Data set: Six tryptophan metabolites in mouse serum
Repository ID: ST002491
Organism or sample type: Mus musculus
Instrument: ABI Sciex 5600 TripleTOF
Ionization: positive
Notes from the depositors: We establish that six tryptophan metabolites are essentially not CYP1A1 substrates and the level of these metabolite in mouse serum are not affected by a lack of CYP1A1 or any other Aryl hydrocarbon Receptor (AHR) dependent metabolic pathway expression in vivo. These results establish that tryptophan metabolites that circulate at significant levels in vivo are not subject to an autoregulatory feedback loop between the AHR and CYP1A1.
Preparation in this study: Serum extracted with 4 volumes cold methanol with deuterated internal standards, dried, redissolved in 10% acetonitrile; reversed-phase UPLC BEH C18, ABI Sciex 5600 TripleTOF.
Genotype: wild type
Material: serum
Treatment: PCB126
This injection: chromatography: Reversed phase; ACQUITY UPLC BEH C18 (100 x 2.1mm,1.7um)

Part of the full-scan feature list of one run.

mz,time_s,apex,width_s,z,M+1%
218.8670,1181,9.0e2,21,-,-
587.6179,1181,5.8e2,26,-,-
361.7951,1181,5.7e2,17,-,-
435.7220,1181,5.1e2,24,-,-
569.6520,1181,4.8e2,17,-,-
537.7176,1181,4.0e2,24,-,-
479.7170,1181,3.7e2,17,-,-
103.9561,1181,3.0e2,38,-,-
552.6545,1181,2.9e2,24,-,-
349.7922,1181,2.7e2,17,-,-
390.7304,1181,2.0e2,21,-,-
371.3166,1181,2.0e2,48,-,-
155.9708,1181,1.9e2,26,-,-
494.8115,1183,1.8e3,26,-,-
380.7928,1183,9.9e2,19,-,-
597.6453,1183,7.1e2,14,-,-
318.7916,1183,6.7e2,21,-,-
279.8564,1183,6.4e2,14,-,-
98.9645,1183,6.2e2,17,-,-
299.9121,1183,6.2e2,14,-,-
470.6913,1183,5.1e2,19,-,-
452.7238,1183,4.9e2,24,-,-
369.7560,1183,3.8e2,29,-,-
560.6836,1183,3.5e2,24,-,-
97.9331,1183,3.5e2,17,-,-
471.6937,1183,3.2e2,17,-,-
264.8715,1183,3.1e2,17,-,-
97.0002,1183,2.5e2,12,-,-
353.7614,1186,7.6e2,21,-,-
285.8932,1186,5.4e2,17,-,-
415.2324,1186,3.7e2,38,-,-
229.8816,1188,2.8e2,17,-,-
250.8567,1188,2.7e2,17,-,-
82.9404,1188,2.1e2,21,-,-
